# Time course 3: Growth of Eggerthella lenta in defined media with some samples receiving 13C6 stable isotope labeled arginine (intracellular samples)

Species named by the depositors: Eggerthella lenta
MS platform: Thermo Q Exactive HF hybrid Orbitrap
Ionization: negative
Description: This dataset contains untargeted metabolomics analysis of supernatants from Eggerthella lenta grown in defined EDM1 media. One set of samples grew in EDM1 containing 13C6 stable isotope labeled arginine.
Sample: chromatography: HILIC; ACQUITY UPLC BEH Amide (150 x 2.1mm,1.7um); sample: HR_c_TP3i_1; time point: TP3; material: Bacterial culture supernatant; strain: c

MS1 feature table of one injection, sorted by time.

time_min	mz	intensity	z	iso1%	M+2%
4.78	190.9208	1.4e4	-	-	-
4.80	306.0582	3.0e4	-	-	-
4.80	212.1313	2.4e4	-	-	-
4.80	192.9329	2.2e4	-	-	-
4.80	166.8918	1.9e4	-	-	-
4.80	137.9052	1.7e4	-	-	-
4.80	343.8205	1.7e4	-	-	-
4.80	178.9161	1.5e4	-	-	-
4.80	243.0625	1.4e4	-	-	-
4.81	212.8849	1.8e5	-	-	-
4.81	189.9317	1.7e5	-	-	-
4.81	145.9418	1.1e5	-	-	-
4.81	186.8977	9.5e4	-	-	-
4.81	163.9289	6.7e4	-	-	-
4.81	135.0313	6.1e4	-	-	-
4.81	183.8981	5.0e4	-	-	-
4.81	91.0063	4.4e4	-	-	-
4.81	353.8491	4.3e4	-	-	-
4.81	349.8675	4.0e4	-	-	-
4.81	338.8594	3.8e4	-	-	-
4.81	388.8419	3.7e4	-	-	-
4.81	355.8499	2.7e4	-	-	-
4.81	101.9520	2.0e4	-	-	-
4.81	89.9258	1.6e4	-	-	-
4.81	188.8877	1.5e4	-	-	-
4.82	403.8318	2.7e4	-	-	-
4.82	252.9165	2.1e4	-	-	-
4.82	200.0931	1.3e4	-	-	-
4.82	352.8530	1.3e4	-	-	-
4.83	87.9254	1.9e4	-	-	-
4.83	348.8596	1.5e4	-	-	-
4.84	116.9286	2.1e5	-	-	-
4.84	312.0953	2.0e5	1	16	-
4.84	228.9047	3.7e4	-	-	-
4.84	191.9285	3.7e4	-	-	-
4.84	222.9136	2.6e4	-	-	-
4.84	146.9064	2.5e4	-	-	-
4.84	244.8971	2.1e4	-	-	-
4.84	340.8549	1.6e4	-	-	-
4.84	180.0160	1.5e4	-	-	-
